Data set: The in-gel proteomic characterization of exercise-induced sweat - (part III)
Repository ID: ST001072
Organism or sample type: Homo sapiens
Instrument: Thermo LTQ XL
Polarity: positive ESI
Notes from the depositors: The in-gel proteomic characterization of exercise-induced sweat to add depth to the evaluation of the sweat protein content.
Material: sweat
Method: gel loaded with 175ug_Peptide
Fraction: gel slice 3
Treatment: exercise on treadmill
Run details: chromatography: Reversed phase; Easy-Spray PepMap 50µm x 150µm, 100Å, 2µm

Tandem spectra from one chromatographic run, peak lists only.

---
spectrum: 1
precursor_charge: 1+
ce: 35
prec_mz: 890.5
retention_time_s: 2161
masses: [872.5, 871.6, 873.4, 690.3, 853.9, 777.3, 854.8, 859.2, 775.8, 796.1]
heights: [100, 48, 28, 24, 17, 16, 11, 11, 10, 9]

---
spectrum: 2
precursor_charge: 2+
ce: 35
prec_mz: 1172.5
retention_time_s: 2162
masses: [1154.5, 1153.8, 841.4, 1068.5, 1056.8, 1432.8, 1136.0, 1633.9, 1100.1, 1050.2]
heights: [100, 92, 77, 65, 60, 38, 36, 36, 36, 31]

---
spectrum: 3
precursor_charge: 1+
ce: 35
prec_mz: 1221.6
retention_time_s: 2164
masses: [1203.6, 1202.6, 1185.4, 687.5, 1057.6, 1204.7, 1106.7, 1148.1, 986.4, 985.3]
heights: [100, 86, 20, 13, 13, 11, 10, 9, 9, 9]

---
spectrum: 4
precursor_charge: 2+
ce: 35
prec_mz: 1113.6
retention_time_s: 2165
masses: [1095.4, 1094.6, 1561.8, 1096.3, 991.5, 1007.6, 1446.8, 1234.7, 1347.8, 1348.8]
heights: [100, 39, 37, 35, 34, 32, 29, 29, 28, 27]

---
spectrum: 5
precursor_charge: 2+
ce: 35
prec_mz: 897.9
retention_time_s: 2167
masses: [879.9, 879.1, 777.4, 880.6, 775.2, 871.2, 887.9, 803.0, 861.6, 690.5]
heights: [100, 96, 54, 48, 32, 29, 28, 27, 27, 25]

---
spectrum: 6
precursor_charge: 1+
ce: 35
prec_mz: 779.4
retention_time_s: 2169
masses: [761.5, 762.4, 664.4, 666.4, 751.4, 551.3, 480.4, 744.3, 760.7, 734.3]
heights: [100, 88, 48, 44, 40, 37, 28, 25, 23, 22]

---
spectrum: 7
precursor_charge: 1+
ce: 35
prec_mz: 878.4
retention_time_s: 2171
masses: [860.4, 861.3, 765.3, 850.5, 859.5, 843.3, 761.4, 833.4, 763.5, 664.4]
heights: [100, 90, 54, 49, 20, 19, 17, 17, 13, 12]

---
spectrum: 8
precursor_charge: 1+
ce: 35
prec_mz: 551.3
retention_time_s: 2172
masses: [534.2, 533.2, 523.2, 252.3, 506.3, 532.5, 516.2, 438.1, 437.3, 515.1]
heights: [100, 67, 30, 21, 16, 16, 15, 12, 10, 9]

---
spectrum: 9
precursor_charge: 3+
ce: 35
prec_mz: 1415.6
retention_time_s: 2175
masses: [1396.6, 1318.2, 1307.9, 1371.5, 1397.7, 1346.2, 1939.6, 1387.7, 1648.2, 1378.2]
heights: [100, 80, 72, 70, 69, 60, 53, 51, 51, 47]

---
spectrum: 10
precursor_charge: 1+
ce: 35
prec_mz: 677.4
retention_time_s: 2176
masses: [659.0, 660.0, 641.0, 555.0, 657.0, 582.9, 642.2, 658.1, 633.1, 584.0]
heights: [100, 49, 31, 22, 22, 20, 19, 18, 17, 17]

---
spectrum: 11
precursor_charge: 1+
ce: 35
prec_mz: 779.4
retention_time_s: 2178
masses: [761.2, 762.5, 664.4, 751.4, 666.4, 551.3, 480.4, 744.4, 734.3, 534.3]
heights: [100, 85, 44, 31, 30, 27, 22, 19, 19, 15]

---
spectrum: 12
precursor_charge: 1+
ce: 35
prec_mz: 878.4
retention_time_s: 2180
masses: [860.6, 861.6, 859.7, 850.5, 765.6, 843.4, 833.6, 763.6, 779.4, 664.3]
heights: [100, 93, 55, 54, 40, 17, 16, 13, 13, 13]

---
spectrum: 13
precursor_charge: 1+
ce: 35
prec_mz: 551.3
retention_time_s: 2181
masses: [534.3, 533.3, 523.4, 252.1, 532.5, 506.3, 516.2, 507.2, 522.8, 429.0]
heights: [100, 67, 25, 21, 16, 14, 13, 11, 11, 11]

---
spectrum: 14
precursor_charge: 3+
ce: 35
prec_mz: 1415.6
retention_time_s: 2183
masses: [1397.8, 1648.7, 1397.0, 1395.8, 1121.5, 1794.2, 1232.6, 1317.4, 1388.6, 1373.5]
heights: [100, 82, 73, 55, 52, 52, 45, 42, 41, 41]

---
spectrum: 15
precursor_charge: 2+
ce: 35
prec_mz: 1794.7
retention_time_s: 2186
masses: [1648.3, 1575.5, 1750.0, 1079.6, 821.8, 1466.3, 1758.2, 1587.0, 1627.5, 1775.9]
heights: [100, 49, 34, 31, 30, 25, 23, 22, 22, 22]

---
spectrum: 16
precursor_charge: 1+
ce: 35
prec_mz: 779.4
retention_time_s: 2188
masses: [761.2, 762.4, 664.5, 666.3, 551.3, 751.4, 480.3, 744.4, 734.4, 743.3]
heights: [100, 88, 43, 34, 31, 29, 20, 19, 17, 14]

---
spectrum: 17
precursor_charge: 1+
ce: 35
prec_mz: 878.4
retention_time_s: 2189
masses: [860.7, 861.6, 850.5, 765.3, 859.8, 843.3, 779.5, 763.5, 833.6, 664.5]
heights: [100, 68, 56, 49, 47, 18, 15, 14, 14, 13]

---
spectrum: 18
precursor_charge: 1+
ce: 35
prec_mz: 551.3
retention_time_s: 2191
masses: [534.3, 533.5, 532.7, 523.2, 252.0, 506.3, 516.3, 507.1, 531.0, 429.1]
heights: [100, 93, 55, 37, 27, 20, 19, 18, 12, 12]

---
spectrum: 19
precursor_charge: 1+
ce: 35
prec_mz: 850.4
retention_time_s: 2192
masses: [832.1, 779.4, 833.3, 664.3, 831.4, 813.9, 605.3, 735.8, 756.8, 718.6]
heights: [100, 63, 59, 36, 29, 22, 21, 19, 19, 19]

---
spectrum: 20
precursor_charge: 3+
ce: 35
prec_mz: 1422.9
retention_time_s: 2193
masses: [1405.7, 1404.6, 1403.6, 1325.4, 1386.6, 1121.6, 1378.0, 1309.6, 1323.0, 1195.2]
heights: [100, 86, 67, 27, 22, 20, 19, 18, 15, 15]

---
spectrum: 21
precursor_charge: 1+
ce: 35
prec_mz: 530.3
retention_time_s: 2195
masses: [512.0, 487.0, 513.0, 511.2, 486.3, 447.3, 530.2, 437.1, 501.9, 510.0]
heights: [100, 85, 60, 30, 28, 15, 15, 14, 14, 12]

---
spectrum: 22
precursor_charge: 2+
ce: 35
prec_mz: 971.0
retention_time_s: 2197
masses: [905.0, 1120.6, 878.5, 848.4, 896.6, 839.7, 1063.3, 1548.7, 895.9, 953.7]
heights: [100, 77, 73, 68, 52, 51, 41, 35, 35, 33]

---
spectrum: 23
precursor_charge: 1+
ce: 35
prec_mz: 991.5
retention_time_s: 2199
masses: [973.7, 974.5, 878.6, 963.6, 972.9, 892.4, 946.5, 860.4, 963.0, 877.9]
heights: [100, 81, 73, 55, 31, 18, 16, 15, 14, 12]

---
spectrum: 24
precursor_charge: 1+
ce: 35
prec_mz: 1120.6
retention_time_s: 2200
masses: [1102.5, 1103.5, 1007.7, 1092.5, 878.4, 989.4, 1021.4, 1085.6, 1007.0, 991.6]
heights: [100, 82, 61, 50, 26, 20, 19, 18, 16, 15]

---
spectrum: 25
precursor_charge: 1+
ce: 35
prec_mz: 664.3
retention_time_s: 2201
masses: [647.4, 646.2, 636.4, 551.3, 619.5, 629.3, 628.2, 621.0, 570.0, 535.4]
heights: [100, 100, 50, 25, 24, 18, 12, 8, 7, 7]

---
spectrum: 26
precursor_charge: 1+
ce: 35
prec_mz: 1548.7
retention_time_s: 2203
masses: [1531.8, 1530.8, 1513.7, 1435.6, 1520.8, 1514.6, 1449.5, 1120.6, 878.5, 991.3]
heights: [100, 82, 33, 22, 19, 18, 16, 15, 12, 11]

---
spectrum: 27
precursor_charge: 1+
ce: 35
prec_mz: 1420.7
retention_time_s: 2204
masses: [1403.7, 1402.6, 1307.6, 1392.6, 1385.6, 1375.4, 1120.5, 878.5, 1291.6, 1376.7]
heights: [100, 73, 35, 29, 18, 16, 14, 14, 13, 12]

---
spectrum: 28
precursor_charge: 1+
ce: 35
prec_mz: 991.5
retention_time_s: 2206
masses: [973.6, 878.5, 974.5, 963.5, 972.9, 860.7, 946.6, 956.3, 892.5, 551.1]
heights: [100, 87, 67, 53, 30, 20, 19, 14, 12, 11]

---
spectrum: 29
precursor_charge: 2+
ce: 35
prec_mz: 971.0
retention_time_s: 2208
masses: [905.2, 848.7, 896.3, 878.5, 1120.6, 1063.4, 839.8, 991.6, 954.2, 950.5]
heights: [100, 75, 60, 54, 50, 36, 35, 28, 27, 25]

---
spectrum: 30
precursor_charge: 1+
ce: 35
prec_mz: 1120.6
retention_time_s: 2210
masses: [1102.6, 1103.7, 1092.5, 1007.4, 878.4, 1101.7, 991.5, 1085.4, 1021.6, 1083.9]
heights: [100, 68, 58, 57, 25, 23, 18, 17, 17, 17]

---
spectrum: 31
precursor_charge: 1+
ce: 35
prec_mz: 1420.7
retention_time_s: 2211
masses: [1402.6, 1403.7, 1392.6, 1307.5, 1385.8, 1384.9, 1375.7, 1291.5, 1321.5, 1102.7]
heights: [100, 99, 40, 40, 25, 22, 15, 13, 13, 9]

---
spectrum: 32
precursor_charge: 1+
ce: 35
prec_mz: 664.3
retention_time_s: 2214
masses: [646.2, 647.4, 619.5, 636.3, 655.1, 551.2, 628.1, 629.2, 543.1, 620.8]
heights: [100, 74, 33, 33, 22, 20, 15, 13, 12, 12]

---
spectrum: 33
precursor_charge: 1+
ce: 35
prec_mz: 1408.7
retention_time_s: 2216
masses: [1390.7, 668.5, 1157.5, 1044.4, 1244.5, 781.4, 863.3, 1372.7, 1364.7, 1026.5]
heights: [100, 48, 31, 26, 24, 21, 20, 20, 19, 18]

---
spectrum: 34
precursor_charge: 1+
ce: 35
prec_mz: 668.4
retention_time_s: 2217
masses: [650.4, 407.1, 404.3, 504.2, 304.1, 632.4, 522.3, 234.1, 391.2, 633.4]
heights: [100, 36, 33, 29, 29, 27, 23, 21, 16, 14]

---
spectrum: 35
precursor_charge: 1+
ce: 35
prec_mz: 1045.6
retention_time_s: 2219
masses: [1027.6, 794.4, 668.4, 681.3, 505.4, 881.4, 1001.6, 776.5, 781.5, 663.3]
heights: [100, 70, 56, 48, 36, 33, 31, 27, 27, 27]

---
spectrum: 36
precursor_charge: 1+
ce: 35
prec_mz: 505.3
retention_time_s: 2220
masses: [487.4, 234.2, 359.2, 216.1, 341.2, 347.2, 469.3, 461.4, 272.0, 486.6]
heights: [100, 95, 57, 52, 50, 33, 33, 30, 20, 16]

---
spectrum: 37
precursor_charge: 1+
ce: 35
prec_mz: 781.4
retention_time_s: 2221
masses: [763.4, 505.3, 617.3, 486.1, 745.4, 530.3, 520.2, 435.0, 404.3, 548.3]
heights: [100, 77, 35, 35, 29, 26, 23, 20, 19, 19]

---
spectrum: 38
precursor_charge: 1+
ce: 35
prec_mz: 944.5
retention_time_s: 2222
masses: [668.4, 926.6, 693.4, 505.3, 780.4, 926.0, 598.2, 711.3, 580.2, 404.4]
heights: [100, 87, 76, 49, 47, 34, 30, 27, 26, 26]

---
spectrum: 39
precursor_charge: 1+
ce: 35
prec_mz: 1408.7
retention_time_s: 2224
masses: [1390.7, 668.4, 1157.5, 1044.4, 863.3, 1244.6, 781.5, 1372.7, 723.3, 505.3]
heights: [100, 42, 29, 27, 21, 19, 19, 19, 18, 17]

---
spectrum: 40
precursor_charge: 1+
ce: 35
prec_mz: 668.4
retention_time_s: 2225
masses: [650.3, 404.2, 407.2, 504.2, 304.1, 632.4, 234.1, 522.2, 391.0, 373.0]
heights: [100, 32, 30, 25, 23, 22, 21, 17, 15, 13]

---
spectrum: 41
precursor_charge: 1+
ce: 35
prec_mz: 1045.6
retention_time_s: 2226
masses: [1027.5, 794.5, 668.4, 681.2, 505.3, 881.4, 1001.5, 781.5, 776.4, 404.4]
heights: [100, 67, 61, 50, 34, 34, 33, 28, 27, 24]

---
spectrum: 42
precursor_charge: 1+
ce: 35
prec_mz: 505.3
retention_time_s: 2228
masses: [487.2, 234.1, 359.2, 341.1, 216.1, 347.2, 461.3, 469.3, 272.1, 404.2]
heights: [100, 67, 40, 37, 36, 25, 25, 23, 15, 10]

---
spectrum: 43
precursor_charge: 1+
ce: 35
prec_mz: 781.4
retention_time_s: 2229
masses: [763.5, 505.3, 486.1, 617.4, 762.5, 745.4, 530.2, 404.3, 520.3, 435.1]
heights: [100, 82, 34, 31, 28, 27, 26, 24, 24, 21]

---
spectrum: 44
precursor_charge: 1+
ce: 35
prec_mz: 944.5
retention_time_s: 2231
masses: [926.4, 668.4, 693.4, 780.3, 505.3, 404.3, 598.2, 711.4, 667.5, 580.3]
heights: [100, 72, 58, 42, 38, 24, 23, 22, 21, 20]

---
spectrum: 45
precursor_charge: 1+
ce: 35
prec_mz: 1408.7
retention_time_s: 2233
masses: [1390.7, 668.4, 1157.5, 1044.5, 781.5, 1372.7, 723.2, 1364.6, 863.3, 1244.5]
heights: [100, 43, 29, 22, 20, 20, 20, 19, 19, 17]

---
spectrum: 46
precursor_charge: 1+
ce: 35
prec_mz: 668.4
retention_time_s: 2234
masses: [650.5, 632.3, 407.3, 304.1, 404.4, 649.8, 504.3, 234.1, 522.2, 391.0]
heights: [100, 35, 34, 33, 32, 28, 26, 22, 19, 18]

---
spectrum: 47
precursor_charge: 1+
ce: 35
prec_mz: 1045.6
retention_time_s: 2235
masses: [1027.6, 794.4, 668.4, 681.2, 505.3, 781.4, 881.4, 1026.9, 1001.6, 776.4]
heights: [100, 83, 69, 51, 41, 38, 35, 34, 28, 26]

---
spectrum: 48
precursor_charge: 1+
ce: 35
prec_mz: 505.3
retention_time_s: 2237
masses: [487.4, 234.1, 359.2, 216.1, 486.7, 341.1, 461.3, 469.3, 347.3, 272.1]
heights: [100, 80, 52, 45, 40, 39, 34, 30, 28, 17]

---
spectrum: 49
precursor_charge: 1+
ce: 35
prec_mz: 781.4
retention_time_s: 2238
masses: [763.4, 505.3, 617.4, 486.2, 762.3, 530.3, 745.5, 668.4, 520.3, 404.2]
heights: [100, 60, 27, 25, 24, 21, 19, 17, 17, 16]

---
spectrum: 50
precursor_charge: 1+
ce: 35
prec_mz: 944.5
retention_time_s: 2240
masses: [926.5, 668.3, 693.4, 505.4, 780.3, 925.8, 711.3, 683.3, 598.2, 404.2]
heights: [100, 91, 66, 44, 38, 30, 25, 25, 23, 23]

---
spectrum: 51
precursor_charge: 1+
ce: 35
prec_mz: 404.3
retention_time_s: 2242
masses: [234.1, 386.2, 216.0, 369.3, 129.0, 385.3, 147.1, 368.2, 198.1, 387.1]
heights: [100, 76, 48, 45, 25, 21, 19, 12, 12, 11]

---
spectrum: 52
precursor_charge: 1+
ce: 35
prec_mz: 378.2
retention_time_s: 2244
masses: [265.1, 360.2, 333.1, 243.1, 359.6, 361.1, 237.1, 334.1]
heights: [100, 23, 17, 9, 8, 6, 5, 3]

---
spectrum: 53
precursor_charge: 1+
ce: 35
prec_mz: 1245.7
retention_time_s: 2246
masses: [1227.7, 863.4, 668.5, 994.5, 881.3, 1227.0, 505.3, 976.6, 1209.6, 1045.5]
heights: [100, 50, 47, 45, 43, 34, 25, 25, 23, 22]

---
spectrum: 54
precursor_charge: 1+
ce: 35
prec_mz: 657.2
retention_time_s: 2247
masses: [536.9, 639.1, 366.1, 638.3, 563.0, 648.2, 204.1, 620.9, 636.9, 613.0]
heights: [100, 80, 61, 42, 32, 20, 19, 16, 14, 14]

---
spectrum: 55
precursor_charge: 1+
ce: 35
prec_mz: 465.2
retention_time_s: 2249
masses: [447.1, 446.4, 346.2, 215.1, 421.1, 437.3, 429.1, 302.1, 419.0, 448.1]
heights: [100, 22, 22, 16, 15, 11, 9, 8, 8, 6]

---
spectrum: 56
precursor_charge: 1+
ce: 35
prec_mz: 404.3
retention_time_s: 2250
masses: [234.1, 386.2, 216.1, 369.2, 129.1, 385.2, 387.1, 147.1, 368.3, 198.0]
heights: [100, 76, 39, 33, 23, 18, 14, 14, 13, 12]

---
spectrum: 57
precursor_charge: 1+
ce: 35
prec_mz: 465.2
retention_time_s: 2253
masses: [447.1, 346.1, 215.0, 446.4, 437.2, 429.2, 302.2, 421.1, 448.0, 420.3]
heights: [100, 23, 16, 15, 11, 9, 9, 8, 7, 6]

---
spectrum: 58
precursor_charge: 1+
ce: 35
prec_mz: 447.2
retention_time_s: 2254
masses: [429.0, 284.2, 251.1, 419.3, 325.0, 402.2, 403.1, 430.1, 223.2, 334.2]
heights: [100, 49, 34, 29, 28, 25, 25, 16, 15, 14]

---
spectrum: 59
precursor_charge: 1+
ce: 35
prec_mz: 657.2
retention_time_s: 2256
masses: [639.1, 537.1, 366.1, 638.4, 563.0, 536.3, 620.9, 640.2, 535.2, 204.1]
heights: [100, 94, 86, 43, 31, 30, 27, 26, 22, 20]

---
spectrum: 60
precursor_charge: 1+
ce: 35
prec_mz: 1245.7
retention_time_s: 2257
masses: [1227.7, 668.5, 881.4, 994.4, 863.3, 1227.1, 1081.6, 1209.7, 560.2, 1045.6]
heights: [100, 49, 44, 40, 36, 30, 26, 19, 19, 19]

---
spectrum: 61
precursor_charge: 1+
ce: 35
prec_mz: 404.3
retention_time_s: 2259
masses: [234.1, 386.2, 216.1, 369.3, 129.1, 385.2, 368.3, 147.1, 387.1, 198.1]
heights: [100, 85, 45, 38, 26, 25, 19, 16, 13, 13]

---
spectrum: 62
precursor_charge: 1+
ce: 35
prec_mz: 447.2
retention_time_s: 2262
masses: [429.0, 284.2, 419.1, 251.1, 325.0, 403.1, 402.2, 334.1, 316.2, 223.0]
heights: [100, 43, 41, 31, 24, 24, 22, 19, 14, 13]

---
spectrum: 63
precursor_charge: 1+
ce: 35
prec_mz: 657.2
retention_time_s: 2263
masses: [366.0, 639.2, 537.0, 638.4, 204.1, 563.0, 620.9, 536.1, 637.0, 613.2]
heights: [100, 87, 85, 46, 36, 26, 25, 19, 19, 17]

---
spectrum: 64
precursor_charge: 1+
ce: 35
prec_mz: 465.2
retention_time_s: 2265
masses: [447.2, 437.3, 446.5, 346.3, 352.3, 380.2, 215.1, 419.3, 421.3, 420.5]
heights: [100, 42, 24, 18, 17, 13, 11, 10, 10, 9]

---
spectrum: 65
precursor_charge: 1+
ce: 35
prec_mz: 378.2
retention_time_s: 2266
masses: [265.0, 360.1, 333.1, 361.0, 243.0, 237.1, 359.4, 377.9, 334.0, 336.9]
heights: [100, 36, 17, 12, 9, 6, 5, 4, 3, 3]

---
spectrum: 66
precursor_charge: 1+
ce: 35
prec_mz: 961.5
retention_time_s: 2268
masses: [685.2, 702.3, 846.6, 944.5, 617.4, 943.5, 667.3, 589.2, 572.1, 684.3]
heights: [100, 81, 78, 74, 64, 47, 44, 41, 40, 39]

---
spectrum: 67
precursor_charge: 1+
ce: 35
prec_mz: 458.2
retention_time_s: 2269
masses: [415.1, 440.2, 345.2, 430.1, 441.1, 439.4, 355.0, 423.1, 230.1, 414.2]
heights: [100, 65, 60, 51, 34, 25, 24, 21, 19, 18]

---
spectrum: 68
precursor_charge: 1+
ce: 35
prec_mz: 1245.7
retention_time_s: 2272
masses: [1227.6, 994.5, 668.5, 863.4, 881.5, 1209.7, 560.3, 1081.5, 976.5, 1012.5]
heights: [100, 45, 45, 33, 31, 25, 24, 23, 20, 18]

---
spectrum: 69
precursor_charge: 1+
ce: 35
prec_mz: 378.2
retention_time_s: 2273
masses: [265.0, 360.0, 333.0, 361.0, 243.2, 237.1, 337.0, 378.0, 334.1, 277.1]
heights: [100, 44, 18, 11, 8, 5, 4, 3, 3, 2]

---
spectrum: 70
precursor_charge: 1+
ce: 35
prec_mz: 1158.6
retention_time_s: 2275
masses: [1140.7, 794.4, 907.4, 1139.9, 668.4, 994.6, 776.5, 1122.8, 505.3, 889.5]
heights: [100, 52, 51, 38, 27, 26, 25, 23, 22, 20]

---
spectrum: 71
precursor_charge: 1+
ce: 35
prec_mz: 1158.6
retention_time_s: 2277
masses: [1140.7, 1140.1, 907.4, 794.4, 668.5, 1122.7, 776.4, 505.4, 404.3, 781.4]
heights: [100, 96, 67, 57, 44, 37, 36, 33, 28, 27]

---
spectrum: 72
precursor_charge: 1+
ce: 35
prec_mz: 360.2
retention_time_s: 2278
masses: [136.0, 342.1, 341.1, 315.2, 343.1, 247.1, 332.2, 314.6, 318.9, 197.2]
heights: [100, 63, 50, 45, 36, 26, 19, 18, 16, 15]

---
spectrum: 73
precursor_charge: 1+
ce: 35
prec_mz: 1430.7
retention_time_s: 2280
masses: [1302.7, 1412.6, 1284.6, 1386.9, 1258.7, 1169.7, 1240.6, 1197.5, 1400.7, 1386.3]
heights: [100, 17, 13, 8, 6, 5, 4, 4, 3, 3]

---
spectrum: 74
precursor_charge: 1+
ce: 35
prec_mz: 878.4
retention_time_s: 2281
masses: [860.2, 861.5, 850.5, 765.4, 833.6, 756.0, 858.9, 842.0, 834.5, 761.4]
heights: [100, 51, 33, 29, 13, 12, 10, 9, 9, 9]

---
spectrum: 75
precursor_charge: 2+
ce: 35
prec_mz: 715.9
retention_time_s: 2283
masses: [698.0, 693.8, 697.1, 707.2, 706.1, 966.6, 591.0, 700.3, 692.7, 1067.7]
heights: [100, 98, 76, 56, 48, 47, 40, 40, 39, 33]

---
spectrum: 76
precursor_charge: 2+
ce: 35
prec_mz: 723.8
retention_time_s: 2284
masses: [702.1, 660.0, 705.8, 714.8, 693.1, 650.9, 629.0, 701.3, 705.0, 638.1]
heights: [100, 82, 58, 45, 37, 31, 25, 24, 24, 20]

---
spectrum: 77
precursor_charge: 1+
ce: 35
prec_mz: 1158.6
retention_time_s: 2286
masses: [1140.6, 794.4, 1139.8, 907.6, 668.5, 994.4, 776.3, 944.4, 505.3, 889.4]
heights: [100, 39, 36, 32, 27, 21, 21, 20, 20, 19]

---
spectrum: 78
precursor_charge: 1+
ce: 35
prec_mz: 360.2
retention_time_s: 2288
masses: [136.0, 342.1, 341.2, 315.1, 343.0, 246.9, 332.2, 197.0, 318.8, 316.1]
heights: [100, 69, 49, 43, 41, 28, 24, 18, 16, 15]

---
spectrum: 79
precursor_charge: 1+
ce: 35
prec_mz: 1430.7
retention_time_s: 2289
masses: [1302.8, 1412.7, 1284.8, 1302.2, 1258.7, 1386.7, 1240.5, 1197.6, 1169.6, 1215.6]
heights: [100, 20, 18, 17, 9, 8, 7, 5, 5, 3]

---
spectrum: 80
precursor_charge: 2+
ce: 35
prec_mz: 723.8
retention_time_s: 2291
masses: [702.1, 660.0, 706.1, 714.8, 705.2, 650.8, 693.2, 629.0, 701.1, 709.1]
heights: [100, 95, 59, 45, 40, 36, 30, 28, 16, 15]

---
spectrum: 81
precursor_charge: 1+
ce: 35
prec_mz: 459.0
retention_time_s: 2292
masses: [415.0, 441.1, 345.1, 232.9, 430.1, 440.2, 416.0, 355.0, 336.9, 423.1]
heights: [100, 49, 29, 24, 22, 21, 13, 11, 11, 8]

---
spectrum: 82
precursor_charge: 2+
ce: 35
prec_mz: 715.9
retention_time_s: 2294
masses: [697.9, 707.1, 694.7, 693.8, 698.8, 966.5, 1067.6, 672.8, 685.2, 690.5]
heights: [100, 97, 86, 75, 63, 44, 44, 42, 33, 33]

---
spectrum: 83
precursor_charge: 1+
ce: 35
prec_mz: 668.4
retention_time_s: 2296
masses: [650.5, 632.4, 407.3, 404.3, 547.0, 304.1, 504.3, 234.1, 522.2, 624.5]
heights: [100, 25, 22, 22, 20, 17, 17, 15, 14, 10]

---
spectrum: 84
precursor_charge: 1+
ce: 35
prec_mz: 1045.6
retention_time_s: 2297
masses: [1027.6, 668.4, 794.5, 681.3, 1026.9, 1001.7, 505.4, 881.4, 776.4, 663.2]
heights: [100, 79, 71, 54, 53, 47, 43, 36, 35, 31]

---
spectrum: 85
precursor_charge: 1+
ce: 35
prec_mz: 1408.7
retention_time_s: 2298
masses: [1390.7, 668.5, 1157.5, 1044.4, 1364.7, 1389.9, 1372.8, 505.5, 863.3, 1244.5]
heights: [100, 38, 29, 27, 21, 21, 20, 20, 17, 17]

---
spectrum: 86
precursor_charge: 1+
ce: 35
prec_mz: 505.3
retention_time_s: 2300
masses: [487.3, 234.2, 461.1, 486.6, 341.1, 216.1, 347.2, 469.3, 359.4, 358.8]
heights: [100, 53, 43, 39, 29, 28, 21, 20, 19, 15]

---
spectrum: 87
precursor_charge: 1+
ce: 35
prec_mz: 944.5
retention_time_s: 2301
masses: [668.5, 926.0, 926.6, 693.3, 505.3, 780.5, 908.5, 649.3, 711.4, 598.2]
heights: [100, 91, 86, 75, 44, 44, 33, 28, 26, 24]

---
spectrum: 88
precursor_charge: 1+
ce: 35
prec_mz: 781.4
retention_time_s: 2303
masses: [763.5, 762.6, 505.3, 617.3, 486.2, 530.3, 745.5, 503.3, 548.2, 737.3]
heights: [100, 61, 49, 22, 19, 17, 16, 15, 15, 15]

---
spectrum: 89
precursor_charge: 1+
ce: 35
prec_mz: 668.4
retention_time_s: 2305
masses: [650.5, 649.8, 632.4, 547.0, 407.3, 304.1, 404.3, 504.2, 234.1, 522.4]
heights: [100, 40, 31, 29, 27, 25, 25, 19, 16, 15]

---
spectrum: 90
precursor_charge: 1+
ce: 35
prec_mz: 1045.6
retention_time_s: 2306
masses: [1027.6, 794.5, 681.4, 668.5, 1026.8, 505.3, 776.4, 1001.6, 881.3, 404.2]
heights: [100, 64, 56, 51, 45, 39, 38, 30, 30, 29]

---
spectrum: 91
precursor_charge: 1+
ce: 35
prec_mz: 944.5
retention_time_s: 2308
masses: [668.4, 926.6, 925.8, 693.6, 780.4, 505.4, 580.3, 711.4, 649.2, 900.4]
heights: [100, 98, 77, 66, 51, 41, 34, 28, 25, 23]

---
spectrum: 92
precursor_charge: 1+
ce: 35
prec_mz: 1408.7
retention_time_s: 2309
masses: [1390.8, 668.3, 1157.4, 1364.8, 1372.6, 1244.6, 1044.5, 781.4, 863.5, 723.4]
heights: [100, 42, 31, 28, 21, 20, 20, 18, 17, 17]

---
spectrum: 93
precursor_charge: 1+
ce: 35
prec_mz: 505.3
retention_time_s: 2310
masses: [487.3, 234.2, 461.3, 341.2, 216.1, 486.4, 469.2, 359.2, 347.2, 460.6]
heights: [100, 38, 30, 29, 23, 22, 22, 18, 17, 12]

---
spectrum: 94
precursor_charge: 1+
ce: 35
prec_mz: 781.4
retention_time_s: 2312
masses: [763.5, 762.5, 505.4, 486.1, 745.4, 617.3, 686.9, 530.2, 520.3, 548.3]
heights: [100, 50, 41, 23, 20, 19, 17, 16, 15, 14]

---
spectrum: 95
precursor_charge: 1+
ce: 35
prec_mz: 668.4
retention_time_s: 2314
masses: [650.3, 546.9, 632.3, 404.2, 407.1, 304.0, 522.3, 234.1, 504.3, 649.2]
heights: [100, 32, 23, 18, 17, 14, 14, 13, 12, 11]

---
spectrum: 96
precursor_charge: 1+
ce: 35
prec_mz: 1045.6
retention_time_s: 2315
masses: [1027.6, 794.4, 681.3, 668.4, 1026.7, 1001.6, 505.4, 781.5, 881.4, 404.4]
heights: [100, 68, 50, 41, 31, 31, 29, 29, 26, 22]

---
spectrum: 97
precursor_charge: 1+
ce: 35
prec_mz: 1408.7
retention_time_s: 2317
masses: [1390.8, 668.4, 1157.3, 1044.4, 863.3, 1244.5, 781.5, 1045.8, 1026.4, 560.2]
heights: [100, 63, 28, 26, 23, 22, 22, 21, 19, 19]

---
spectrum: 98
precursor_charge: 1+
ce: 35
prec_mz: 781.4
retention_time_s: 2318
masses: [763.6, 762.9, 505.4, 745.2, 762.0, 486.2, 548.3, 617.4, 686.9, 435.2]
heights: [100, 65, 52, 30, 24, 22, 21, 19, 17, 17]

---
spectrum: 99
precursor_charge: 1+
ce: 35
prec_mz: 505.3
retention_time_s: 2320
masses: [487.4, 234.1, 461.3, 341.2, 216.1, 359.2, 469.3, 486.4, 460.7, 347.3]
heights: [100, 37, 24, 23, 21, 21, 17, 17, 16, 15]

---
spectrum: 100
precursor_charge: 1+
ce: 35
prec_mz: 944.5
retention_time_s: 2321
masses: [926.3, 668.5, 693.5, 780.5, 505.4, 711.3, 404.2, 580.4, 666.4, 649.3]
heights: [100, 47, 39, 29, 26, 18, 17, 16, 13, 13]

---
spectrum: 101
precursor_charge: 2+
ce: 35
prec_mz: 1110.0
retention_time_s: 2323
masses: [811.7, 1551.7, 1552.7, 1438.7, 1714.8, 668.4, 1174.6, 1092.7, 1985.9, 1275.6]
heights: [100, 56, 35, 27, 23, 21, 20, 20, 19, 18]

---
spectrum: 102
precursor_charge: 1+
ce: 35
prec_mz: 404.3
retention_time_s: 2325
masses: [386.2, 234.1, 216.1, 369.3, 387.0, 385.2, 129.1, 368.1, 147.1, 361.0]
heights: [100, 83, 37, 35, 33, 32, 20, 16, 13, 13]

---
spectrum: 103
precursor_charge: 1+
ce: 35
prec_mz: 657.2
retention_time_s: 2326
masses: [537.1, 639.0, 366.2, 638.3, 204.0, 613.2, 562.9, 637.0, 640.1, 536.1]
heights: [100, 82, 82, 38, 31, 23, 23, 20, 18, 18]

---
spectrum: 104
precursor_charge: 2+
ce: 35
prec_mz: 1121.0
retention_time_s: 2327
masses: [1057.3, 1103.6, 1048.8, 1048.0, 620.2, 1621.9, 1102.6, 1090.3, 1058.1, 1623.0]
heights: [100, 35, 25, 25, 20, 19, 18, 11, 11, 9]

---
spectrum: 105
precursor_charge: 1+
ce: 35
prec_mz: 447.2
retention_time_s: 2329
masses: [429.0, 325.0, 419.1, 403.0, 284.2, 402.2, 342.9, 430.1, 428.4, 334.1]
heights: [100, 34, 27, 25, 24, 17, 12, 11, 11, 11]

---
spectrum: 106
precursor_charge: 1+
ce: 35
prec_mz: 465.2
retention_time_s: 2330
masses: [447.3, 446.5, 437.3, 421.1, 346.3, 445.0, 352.2, 419.3, 215.1, 436.5]
heights: [100, 21, 19, 13, 11, 7, 7, 7, 6, 6]

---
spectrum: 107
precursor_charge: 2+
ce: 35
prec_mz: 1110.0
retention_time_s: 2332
masses: [811.8, 1551.7, 1552.8, 1438.6, 1092.5, 668.5, 1714.8, 1275.6, 1174.5, 1439.6]
heights: [100, 57, 36, 34, 30, 27, 24, 24, 16, 16]

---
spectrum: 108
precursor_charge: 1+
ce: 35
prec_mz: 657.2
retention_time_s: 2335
masses: [639.0, 537.1, 366.1, 536.2, 204.1, 638.2, 621.0, 612.9, 563.0, 637.0]
heights: [100, 78, 55, 24, 23, 22, 21, 20, 18, 16]

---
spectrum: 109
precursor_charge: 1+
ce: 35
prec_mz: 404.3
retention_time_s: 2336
masses: [386.1, 234.1, 385.2, 216.1, 387.1, 369.3, 129.0, 360.1, 368.4, 362.8]
heights: [100, 68, 41, 37, 35, 32, 20, 15, 13, 12]

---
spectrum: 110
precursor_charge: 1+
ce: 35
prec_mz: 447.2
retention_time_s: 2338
masses: [429.0, 325.0, 403.0, 419.3, 284.2, 430.1, 402.1, 251.0, 446.9, 223.1]
heights: [100, 30, 25, 23, 19, 12, 12, 12, 11, 10]

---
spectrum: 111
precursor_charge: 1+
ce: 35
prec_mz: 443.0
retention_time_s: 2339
masses: [216.9, 399.0, 425.1, 424.3, 339.0, 400.0, 235.0, 321.0, 415.3, 423.2]
heights: [100, 95, 76, 40, 26, 25, 23, 17, 13, 13]

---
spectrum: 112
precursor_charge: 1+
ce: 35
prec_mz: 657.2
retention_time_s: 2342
masses: [638.9, 537.2, 366.1, 204.1, 535.1, 562.9, 621.1, 636.9, 563.8, 292.0]
heights: [100, 86, 49, 22, 21, 18, 17, 16, 13, 13]

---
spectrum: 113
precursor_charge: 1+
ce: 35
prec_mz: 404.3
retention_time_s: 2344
masses: [386.2, 234.1, 385.3, 387.0, 369.3, 216.1, 129.0, 362.9, 359.8, 361.0]
heights: [100, 75, 38, 37, 35, 29, 20, 13, 13, 13]

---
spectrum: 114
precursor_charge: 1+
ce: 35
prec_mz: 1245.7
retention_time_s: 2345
masses: [1227.9, 1227.3, 994.4, 668.5, 863.3, 505.4, 881.5, 1012.4, 1063.5, 1099.6]
heights: [100, 96, 50, 49, 45, 31, 30, 26, 24, 24]

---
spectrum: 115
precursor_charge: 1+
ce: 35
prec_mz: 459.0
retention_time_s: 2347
masses: [414.9, 441.0, 430.1, 345.0, 440.1, 232.9, 337.0, 355.0, 416.0, 230.1]
heights: [100, 56, 40, 37, 28, 20, 16, 14, 12, 10]

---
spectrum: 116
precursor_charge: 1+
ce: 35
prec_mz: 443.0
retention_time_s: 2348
masses: [217.0, 399.1, 425.1, 424.3, 400.1, 234.9, 321.0, 339.0, 398.3, 319.9]
heights: [100, 95, 58, 36, 25, 23, 23, 21, 12, 11]

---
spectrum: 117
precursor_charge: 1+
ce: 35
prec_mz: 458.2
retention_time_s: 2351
masses: [415.0, 440.1, 345.0, 430.2, 441.1, 232.9, 439.3, 336.9, 355.0, 414.2]
heights: [100, 45, 41, 29, 22, 21, 16, 15, 14, 12]

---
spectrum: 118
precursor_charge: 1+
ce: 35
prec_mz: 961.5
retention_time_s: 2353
masses: [942.9, 944.6, 685.3, 702.2, 943.8, 846.3, 657.3, 924.6, 847.0, 617.6]
heights: [100, 49, 43, 40, 33, 33, 24, 24, 24, 24]
